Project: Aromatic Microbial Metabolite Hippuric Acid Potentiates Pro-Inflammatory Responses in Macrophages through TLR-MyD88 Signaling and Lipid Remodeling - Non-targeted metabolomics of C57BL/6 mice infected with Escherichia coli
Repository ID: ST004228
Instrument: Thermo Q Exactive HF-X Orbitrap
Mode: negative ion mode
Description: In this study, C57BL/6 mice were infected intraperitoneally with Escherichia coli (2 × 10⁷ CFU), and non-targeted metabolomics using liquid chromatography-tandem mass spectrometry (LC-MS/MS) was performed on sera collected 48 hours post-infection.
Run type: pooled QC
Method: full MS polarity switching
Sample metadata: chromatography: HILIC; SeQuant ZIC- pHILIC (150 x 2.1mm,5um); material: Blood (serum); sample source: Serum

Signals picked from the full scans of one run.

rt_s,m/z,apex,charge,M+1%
114,421.2365,5.2e5,-,-
114,102.3113,5.2e5,-,-
114,395.2205,5.1e5,-,-
114,265.1810,4.2e5,-,-
114,108.8141,3.5e5,-,-
114,173.1183,3.5e5,-,-
114,108.3114,3.2e5,-,-
114,108.8153,2.9e5,-,-
114,136.0403,2.3e5,-,-
114,164.0354,2.3e5,-,-
114,123.5828,2.2e5,-,-
115,139.0070,2.4e6,-,-
115,135.0451,1.7e6,-,-
115,204.0667,1.5e6,-,-
115,415.1977,1.3e6,-,-
115,281.2413,1.2e6,-,-
115,125.0009,1.1e6,-,-
115,528.2948,8.8e5,-,-
115,377.1973,8.0e5,-,-
115,381.2049,6.4e5,-,-
115,102.3102,5.9e5,-,-
115,134.0842,5.2e5,-,-
115,269.1760,4.9e5,-,-
115,171.0663,4.6e5,-,-
115,207.1028,3.4e5,-,-
115,96.9600,3.3e5,-,-
115,216.1242,3.2e5,-,-
115,183.0333,3.1e5,-,-
115,661.3877,2.1e5,-,-
117,138.0196,3.2e6,-,-
117,128.0843,3.2e6,-,-
117,245.0074,2.3e6,-,-
117,257.1759,2.1e6,-,-
117,167.0201,2.0e6,-,-
117,190.1450,1.3e6,-,-
117,425.2314,9.5e5,-,-
117,144.0454,8.1e5,-,-
117,477.7393,7.5e5,-,-
117,159.0662,7.5e5,-,-
117,183.0151,7.0e5,-,-
